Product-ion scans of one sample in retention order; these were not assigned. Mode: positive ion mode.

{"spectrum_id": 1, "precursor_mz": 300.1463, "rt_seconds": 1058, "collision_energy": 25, "peakList": [[75.0337, 1], [75.0386, 1], [89.0603, 1], [106.0662, 1], [110.9240, 1], [113.9824, 1], [133.0865, 1], [153.9730, 1], [229.9013, 1], [265.1821, 1], [265.2167, 1], [282.1340, 1], [283.1777, 2], [300.1456, 100]]}

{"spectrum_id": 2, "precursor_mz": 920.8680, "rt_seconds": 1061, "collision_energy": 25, "peakList": [[81.0709, 9], [83.0865, 8], [85.1020, 7], [88.1130, 11], [95.0865, 14], [97.1021, 10], [109.1019, 9], [111.1175, 5], [123.1175, 5], [265.2540, 5], [577.5220, 13], [591.5386, 6], [593.5533, 15], [605.5535, 42], [607.5684, 23], [619.5689, 100], [621.5844, 53], [633.5858, 18], [647.6008, 20]]}

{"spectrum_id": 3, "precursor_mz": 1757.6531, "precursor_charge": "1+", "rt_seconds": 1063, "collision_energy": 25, "peakList": [[81.0707, 5], [85.1021, 4], [95.0864, 8], [97.1021, 5], [109.1019, 6], [123.1174, 4], [267.2695, 5], [579.5369, 100], [580.5397, 12], [593.5529, 75], [594.5538, 10], [607.5685, 80], [608.5717, 11], [621.5840, 17]]}

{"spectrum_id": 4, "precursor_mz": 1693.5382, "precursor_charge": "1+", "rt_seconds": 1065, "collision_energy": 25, "peakList": [[551.5054, 8], [573.4880, 13], [579.5364, 10], [601.5193, 14], [829.7290, 59], [830.7326, 16], [857.7595, 100], [858.7635, 24], [885.7911, 65], [886.7952, 16]]}

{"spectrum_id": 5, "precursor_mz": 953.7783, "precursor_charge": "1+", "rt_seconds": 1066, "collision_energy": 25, "peakList": [[88.1130, 41], [89.1162, 7], [579.5374, 7], [601.5177, 8], [629.5538, 5], [885.7910, 100]]}

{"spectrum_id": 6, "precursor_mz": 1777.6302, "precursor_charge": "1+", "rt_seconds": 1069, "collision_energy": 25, "peakList": [[579.5364, 5], [601.5198, 8], [607.5691, 11], [629.5510, 17], [883.7752, 6], [884.7803, 12], [885.7906, 96], [886.7944, 20], [913.8225, 100], [914.8260, 28], [915.8281, 5]]}

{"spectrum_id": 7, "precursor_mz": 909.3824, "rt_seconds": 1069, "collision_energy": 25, "peakList": [[95.0864, 6], [267.2691, 5], [607.5679, 100]]}

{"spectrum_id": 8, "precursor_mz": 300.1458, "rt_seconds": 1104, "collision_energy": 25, "peakList": [[75.0341, 1], [75.0386, 1], [81.0709, 1], [89.0606, 1], [95.0868, 1], [106.0658, 1], [109.1019, 1], [133.0865, 1], [155.1447, 1], [168.0445, 1], [243.0271, 1], [246.2316, 1], [265.1819, 1], [265.2156, 1], [276.2854, 1], [283.1902, 1], [300.1455, 100]]}

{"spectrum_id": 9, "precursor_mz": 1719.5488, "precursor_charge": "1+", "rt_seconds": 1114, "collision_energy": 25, "peakList": [[579.5370, 8], [599.5040, 4], [601.5193, 9], [627.5350, 5], [857.7596, 59], [858.7639, 10], [883.7752, 100], [884.7784, 17]]}

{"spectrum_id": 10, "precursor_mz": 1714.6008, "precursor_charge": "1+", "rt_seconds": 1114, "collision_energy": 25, "peakList": [[83.0865, 4], [95.0865, 6], [109.1021, 5], [239.2380, 4], [551.5055, 30], [552.5092, 13], [577.5214, 29], [578.5248, 17], [579.5369, 100], [580.5404, 41], [605.5531, 32], [606.5567, 21], [607.5667, 10]]}

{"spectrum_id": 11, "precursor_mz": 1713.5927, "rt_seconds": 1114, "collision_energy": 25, "peakList": [[226.6344, 4], [551.5051, 30], [577.5215, 44], [579.5369, 100], [605.5541, 44]]}

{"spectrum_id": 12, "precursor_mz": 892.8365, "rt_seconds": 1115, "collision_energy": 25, "peakList": [[81.0709, 11], [83.0864, 11], [85.1022, 8], [95.0865, 18], [97.1022, 12], [109.1022, 10], [111.1176, 6], [121.1022, 4], [123.1177, 8], [253.2534, 4], [265.2537, 7], [577.5217, 15], [579.5369, 16], [591.5376, 100], [593.5533, 94], [605.5535, 83], [607.5687, 5], [619.5696, 34]]}

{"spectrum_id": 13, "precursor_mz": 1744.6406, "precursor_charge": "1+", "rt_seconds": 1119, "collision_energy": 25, "peakList": [[267.2697, 4], [579.5370, 100], [580.5405, 14], [607.5684, 57], [608.5735, 8]]}

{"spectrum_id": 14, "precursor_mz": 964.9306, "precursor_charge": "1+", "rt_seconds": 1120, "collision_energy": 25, "peakList": [[85.1022, 7], [102.1286, 100]]}

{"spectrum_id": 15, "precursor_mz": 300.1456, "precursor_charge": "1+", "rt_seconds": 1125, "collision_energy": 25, "peakList": [[75.0345, 1], [75.0387, 1], [83.0865, 1], [89.0604, 2], [90.1161, 1], [133.0869, 1], [247.1711, 1], [265.1813, 1], [277.7462, 1], [300.1454, 100]]}

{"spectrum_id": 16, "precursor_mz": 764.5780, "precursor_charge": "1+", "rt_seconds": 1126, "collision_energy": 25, "peakList": [[102.1286, 100]]}

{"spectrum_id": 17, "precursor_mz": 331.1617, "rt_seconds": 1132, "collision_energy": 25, "peakList": [[102.1286, 100], [313.2741, 6]]}

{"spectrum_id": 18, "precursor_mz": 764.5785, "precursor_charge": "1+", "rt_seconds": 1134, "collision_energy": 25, "peakList": [[102.1286, 100]]}

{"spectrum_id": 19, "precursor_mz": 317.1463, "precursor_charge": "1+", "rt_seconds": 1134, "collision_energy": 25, "peakList": [[88.1130, 16], [102.1286, 100]]}

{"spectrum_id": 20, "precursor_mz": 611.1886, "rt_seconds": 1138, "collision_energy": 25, "peakList": [[91.0583, 19], [167.0562, 13], [239.0958, 28], [240.0955, 18], [285.0098, 18], [286.0117, 16], [299.0631, 22], [300.0627, 17], [311.2580, 5], [313.2751, 10], [337.2730, 5], [339.2904, 5], [355.0714, 66], [356.0715, 100], [373.0816, 8], [374.0816, 6], [416.0383, 9], [418.9983, 5], [419.9949, 11], [575.5045, 15]]}

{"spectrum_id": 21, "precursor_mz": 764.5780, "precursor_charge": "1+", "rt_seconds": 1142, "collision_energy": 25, "peakList": [[102.1286, 100]]}

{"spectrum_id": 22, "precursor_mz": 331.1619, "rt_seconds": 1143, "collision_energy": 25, "peakList": [[98.9851, 4], [102.1286, 100], [313.2758, 5]]}

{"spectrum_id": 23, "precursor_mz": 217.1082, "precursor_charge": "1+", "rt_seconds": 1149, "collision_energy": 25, "peakList": [[80.9488, 13], [83.0497, 6], [83.0863, 4], [89.0602, 6], [90.9774, 4], [101.0603, 8], [109.1012, 4], [111.0449, 33], [119.0861, 4], [121.1017, 4], [125.0608, 4], [129.0552, 14], [133.1013, 6], [135.1165, 4], [143.0710, 19], [147.1172, 6], [155.0709, 69], [161.0819, 4], [161.1329, 5], [173.0816, 74], [199.0973, 13], [217.1070, 100]]}

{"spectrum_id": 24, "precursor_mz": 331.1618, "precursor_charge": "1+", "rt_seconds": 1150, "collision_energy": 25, "peakList": [[102.1286, 100]]}

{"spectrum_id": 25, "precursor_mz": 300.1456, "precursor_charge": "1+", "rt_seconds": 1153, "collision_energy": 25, "peakList": [[75.0345, 1], [75.0384, 1], [89.0603, 2], [98.1059, 1], [106.0654, 1], [110.9263, 1], [265.1797, 1], [265.2161, 1], [300.1452, 100]]}

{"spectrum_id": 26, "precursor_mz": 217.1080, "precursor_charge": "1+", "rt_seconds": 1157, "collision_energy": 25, "peakList": [[80.9489, 12], [83.0498, 4], [89.0604, 7], [90.9776, 4], [97.0654, 5], [101.0602, 7], [111.0449, 32], [115.0765, 4], [121.1017, 4], [125.0605, 3], [129.0554, 16], [133.1017, 6], [135.1171, 4], [143.0710, 20], [147.1174, 3], [155.0709, 63], [161.0814, 5], [161.1330, 4], [173.0816, 68], [175.0975, 3], [199.0970, 11], [217.1073, 100]]}

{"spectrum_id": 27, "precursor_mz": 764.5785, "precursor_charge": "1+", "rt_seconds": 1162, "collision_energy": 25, "peakList": [[102.1286, 100]]}

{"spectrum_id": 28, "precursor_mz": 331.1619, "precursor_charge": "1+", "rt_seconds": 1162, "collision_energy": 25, "peakList": [[102.1286, 100], [313.2761, 6]]}

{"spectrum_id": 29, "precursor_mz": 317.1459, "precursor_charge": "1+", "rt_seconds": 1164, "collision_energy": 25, "peakList": [[88.1131, 18], [102.1285, 100]]}

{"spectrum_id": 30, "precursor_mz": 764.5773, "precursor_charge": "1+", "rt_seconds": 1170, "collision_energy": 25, "peakList": [[102.1286, 100]]}

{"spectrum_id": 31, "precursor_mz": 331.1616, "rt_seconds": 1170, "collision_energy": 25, "peakList": [[98.9852, 4], [102.1285, 100], [313.2757, 4]]}

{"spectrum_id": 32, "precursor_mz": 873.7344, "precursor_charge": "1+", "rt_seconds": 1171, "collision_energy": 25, "peakList": [[87.6475, 14], [229.5608, 13], [301.5406, 13], [342.1721, 11], [390.6805, 11], [873.7442, 100]]}

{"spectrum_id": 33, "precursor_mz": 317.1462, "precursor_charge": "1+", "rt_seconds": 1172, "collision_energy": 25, "peakList": [[88.1128, 15], [102.1286, 100]]}

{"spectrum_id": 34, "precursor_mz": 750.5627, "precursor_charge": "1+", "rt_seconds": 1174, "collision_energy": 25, "peakList": [[88.1130, 100], [301.5601, 6]]}

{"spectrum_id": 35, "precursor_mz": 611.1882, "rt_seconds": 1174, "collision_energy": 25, "peakList": [[91.0583, 14], [95.0868, 6], [167.0566, 11], [221.0853, 7], [239.0958, 27], [240.0962, 18], [285.0106, 19], [286.0115, 13], [299.0631, 21], [300.0642, 17], [311.2567, 4], [313.2737, 10], [339.2920, 6], [344.9775, 5], [355.0715, 63], [356.0722, 100], [373.0825, 7], [374.0831, 10], [416.0394, 5], [419.9990, 9], [575.5042, 14], [611.1842, 6]]}

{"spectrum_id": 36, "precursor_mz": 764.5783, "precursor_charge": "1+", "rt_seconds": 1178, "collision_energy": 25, "peakList": [[102.1286, 100]]}

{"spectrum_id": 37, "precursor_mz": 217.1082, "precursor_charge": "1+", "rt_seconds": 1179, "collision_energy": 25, "peakList": [[79.0550, 3], [80.9490, 19], [83.0497, 5], [89.0604, 6], [90.9774, 5], [95.0861, 3], [97.0655, 3], [101.0602, 6], [111.0449, 33], [119.0864, 3], [121.1020, 4], [125.0602, 4], [129.0555, 12], [133.1017, 6], [143.0709, 17], [147.1174, 4], [155.0710, 64], [161.0810, 4], [161.1332, 4], [173.0818, 67], [199.0968, 8], [217.1073, 100]]}

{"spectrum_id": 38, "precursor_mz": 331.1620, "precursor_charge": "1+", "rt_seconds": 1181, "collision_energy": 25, "peakList": [[98.9854, 6], [102.1287, 100], [313.2754, 5]]}

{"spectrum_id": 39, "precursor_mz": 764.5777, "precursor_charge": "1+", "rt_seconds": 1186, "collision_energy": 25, "peakList": [[102.1286, 100], [301.5527, 5]]}

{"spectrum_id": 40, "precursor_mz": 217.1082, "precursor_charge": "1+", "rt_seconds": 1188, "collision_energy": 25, "peakList": [[80.9488, 24], [83.0499, 5], [89.0604, 7], [90.9773, 6], [95.0864, 3], [97.0653, 4], [101.0600, 5], [107.0860, 3], [111.0449, 34], [119.0861, 3], [121.1020, 3], [129.0555, 13], [133.1017, 6], [135.1170, 3], [143.0708, 18], [147.1174, 4], [155.0709, 64], [161.0814, 4], [161.1329, 5], [173.0816, 68], [199.0963, 12], [217.1068, 100]]}

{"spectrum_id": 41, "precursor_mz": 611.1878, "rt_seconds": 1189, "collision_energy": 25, "peakList": [[91.0583, 17], [167.0562, 14], [168.0582, 5], [229.0160, 6], [239.0958, 26], [240.0969, 17], [285.0101, 21], [286.0116, 18], [299.0638, 23], [300.0637, 18], [313.2746, 8], [337.2769, 6], [355.0713, 67], [356.0714, 100], [356.1212, 5], [373.0816, 7], [374.0839, 10], [416.0372, 13], [418.9969, 6], [419.9956, 9], [575.5043, 14], [611.1838, 6]]}

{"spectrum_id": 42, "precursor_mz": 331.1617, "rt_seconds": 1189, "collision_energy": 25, "peakList": [[102.1287, 100]]}

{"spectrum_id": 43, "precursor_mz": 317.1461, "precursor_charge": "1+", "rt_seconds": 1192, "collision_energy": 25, "peakList": [[88.1130, 19], [102.1286, 100]]}

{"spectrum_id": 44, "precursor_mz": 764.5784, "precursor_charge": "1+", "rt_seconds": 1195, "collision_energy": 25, "peakList": [[102.1286, 100]]}

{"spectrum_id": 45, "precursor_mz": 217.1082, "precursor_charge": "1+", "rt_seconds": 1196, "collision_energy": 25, "peakList": [[80.9488, 25], [81.0705, 3], [83.0497, 5], [83.0862, 4], [89.0602, 5], [90.9771, 7], [95.0859, 3], [101.0603, 6], [111.0449, 31], [119.0861, 5], [121.1014, 4], [125.0602, 4], [129.0552, 12], [133.1016, 4], [135.1174, 4], [143.0711, 21], [147.1169, 4], [155.0709, 67], [161.0814, 4], [173.0816, 77], [199.0973, 9], [217.1070, 100]]}

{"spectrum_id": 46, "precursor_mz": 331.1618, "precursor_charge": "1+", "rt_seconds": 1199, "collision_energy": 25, "peakList": [[98.9850, 4], [102.1286, 100], [227.1082, 5]]}

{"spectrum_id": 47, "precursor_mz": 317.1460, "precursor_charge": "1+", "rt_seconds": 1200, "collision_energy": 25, "peakList": [[88.1130, 18], [102.1286, 100]]}

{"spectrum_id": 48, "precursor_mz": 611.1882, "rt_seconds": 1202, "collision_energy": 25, "peakList": [[91.0583, 16], [167.0564, 9], [221.0851, 7], [239.0964, 33], [240.0957, 19], [285.0109, 15], [286.0098, 16], [299.0621, 19], [300.0641, 19], [311.1265, 5], [313.2741, 8], [355.0716, 68], [356.0715, 100], [374.0813, 7], [416.0385, 9], [418.9948, 6], [419.9969, 10], [490.0543, 6], [575.5033, 13]]}

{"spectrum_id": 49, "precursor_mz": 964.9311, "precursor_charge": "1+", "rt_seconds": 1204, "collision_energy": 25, "peakList": [[85.1019, 7], [102.1286, 100], [291.2319, 4]]}

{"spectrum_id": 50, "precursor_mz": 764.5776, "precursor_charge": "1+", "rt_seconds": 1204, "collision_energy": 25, "peakList": [[102.1286, 100]]}

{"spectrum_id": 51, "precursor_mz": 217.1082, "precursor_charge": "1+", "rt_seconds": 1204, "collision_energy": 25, "peakList": [[80.9488, 29], [83.0498, 5], [85.0655, 3], [89.0603, 6], [90.9774, 9], [97.0656, 4], [101.0602, 6], [111.0449, 34], [119.0862, 4], [121.1016, 3], [125.0599, 4], [129.0554, 12], [133.1013, 6], [143.0710, 18], [147.1172, 4], [155.0709, 63], [161.0813, 4], [161.1331, 5], [173.0816, 69], [175.0970, 3], [199.0961, 9], [217.1068, 100]]}

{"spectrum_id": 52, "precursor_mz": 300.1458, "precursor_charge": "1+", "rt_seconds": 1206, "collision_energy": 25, "peakList": [[75.0346, 1], [75.0386, 1], [80.9485, 2], [81.0706, 1], [89.0606, 2], [95.0861, 1], [95.9243, 1], [106.0463, 1], [106.0658, 1], [133.0869, 2], [168.0306, 1], [196.1806, 1], [202.1781, 1], [205.1475, 1], [219.7685, 1], [223.0254, 1], [247.1742, 1], [265.2176, 2], [283.1776, 1], [300.1454, 100]]}

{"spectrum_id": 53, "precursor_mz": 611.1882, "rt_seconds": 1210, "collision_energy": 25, "peakList": [[91.0580, 15], [167.0560, 13], [168.0345, 6], [239.0957, 37], [240.0960, 16], [285.0106, 23], [286.0113, 17], [299.0621, 23], [300.0633, 22], [313.2744, 9], [355.0710, 75], [356.0726, 100], [373.0807, 6], [374.0818, 10], [415.0377, 8], [416.0372, 9], [416.1298, 6], [418.9998, 6], [419.9955, 12], [575.5050, 11], [611.1826, 9]]}

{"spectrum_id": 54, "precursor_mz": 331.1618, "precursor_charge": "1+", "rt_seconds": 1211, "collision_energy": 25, "peakList": [[98.9854, 6], [102.1286, 100], [239.2378, 5], [313.2774, 5]]}

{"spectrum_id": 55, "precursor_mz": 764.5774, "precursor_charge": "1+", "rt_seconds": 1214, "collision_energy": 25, "peakList": [[102.1286, 100]]}

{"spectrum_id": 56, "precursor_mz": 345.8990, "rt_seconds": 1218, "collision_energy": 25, "peakList": [[90.9776, 100], [158.9648, 4], [277.9119, 9]]}

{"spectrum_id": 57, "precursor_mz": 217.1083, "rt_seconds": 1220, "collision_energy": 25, "peakList": [[80.9488, 100], [89.0605, 4], [90.9776, 32], [111.0449, 23], [129.0550, 9], [133.1016, 5], [143.0709, 15], [155.0711, 43], [173.0817, 48], [199.0969, 5], [217.1069, 92]]}

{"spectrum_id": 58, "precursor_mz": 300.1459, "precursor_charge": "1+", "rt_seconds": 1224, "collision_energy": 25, "peakList": [[75.0344, 1], [75.0385, 1], [80.9489, 1], [110.9169, 1], [110.9258, 1], [133.0862, 2], [172.8962, 1], [215.8696, 1], [265.1794, 1], [283.1839, 1], [297.2821, 1], [300.1455, 100]]}

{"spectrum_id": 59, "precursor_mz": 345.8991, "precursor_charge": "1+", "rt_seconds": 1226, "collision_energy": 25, "peakList": [[90.9776, 100], [158.9650, 5], [277.9121, 11]]}

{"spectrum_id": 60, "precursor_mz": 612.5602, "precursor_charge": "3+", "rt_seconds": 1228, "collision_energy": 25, "peakList": [[149.0441, 5], [167.0558, 5], [226.9520, 11], [229.9960, 6], [239.0960, 17], [240.0961, 6], [241.0940, 6], [285.0107, 8], [287.0068, 6], [299.0637, 12], [300.0610, 5], [301.0603, 16], [313.2744, 47], [339.2905, 42], [355.0714, 57], [356.0732, 38], [357.0691, 100], [360.0929, 5], [373.0836, 7], [375.0794, 6], [417.0355, 11], [577.5217, 81]]}

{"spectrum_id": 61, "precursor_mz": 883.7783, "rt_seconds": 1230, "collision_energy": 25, "peakList": [[89.0606, 1], [158.9653, 2], [183.9938, 1], [220.9351, 2], [226.9524, 2], [227.8522, 3], [257.7917, 1], [577.5223, 3], [579.5449, 3], [581.5438, 3], [599.4999, 6], [601.5232, 5], [605.5560, 2], [627.5342, 6], [704.3668, 1], [883.7753, 100]]}

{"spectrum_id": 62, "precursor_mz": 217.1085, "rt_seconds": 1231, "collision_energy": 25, "peakList": [[80.9488, 100], [90.9776, 32], [111.0449, 14], [129.0553, 5], [143.0708, 10], [155.0710, 25], [173.0817, 28], [217.1063, 65]]}

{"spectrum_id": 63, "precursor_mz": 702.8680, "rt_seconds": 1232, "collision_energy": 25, "peakList": [[90.9775, 7], [133.0868, 4], [158.9647, 14], [226.9524, 100], [294.9390, 5], [362.9272, 23], [430.9145, 7]]}

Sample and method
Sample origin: Mus musculus
Acquired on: Thermo Q Exactive Plus Orbitrap
Sample: method: positive mode, reversed phase C18; time: 16 weeks; treatment: high-fat diet; genotype: wild type; material: liver; chromatography: Reversed phase; ACQUITY UPLC CSH C18 (100 x 2.1mm,1.7um)
Title: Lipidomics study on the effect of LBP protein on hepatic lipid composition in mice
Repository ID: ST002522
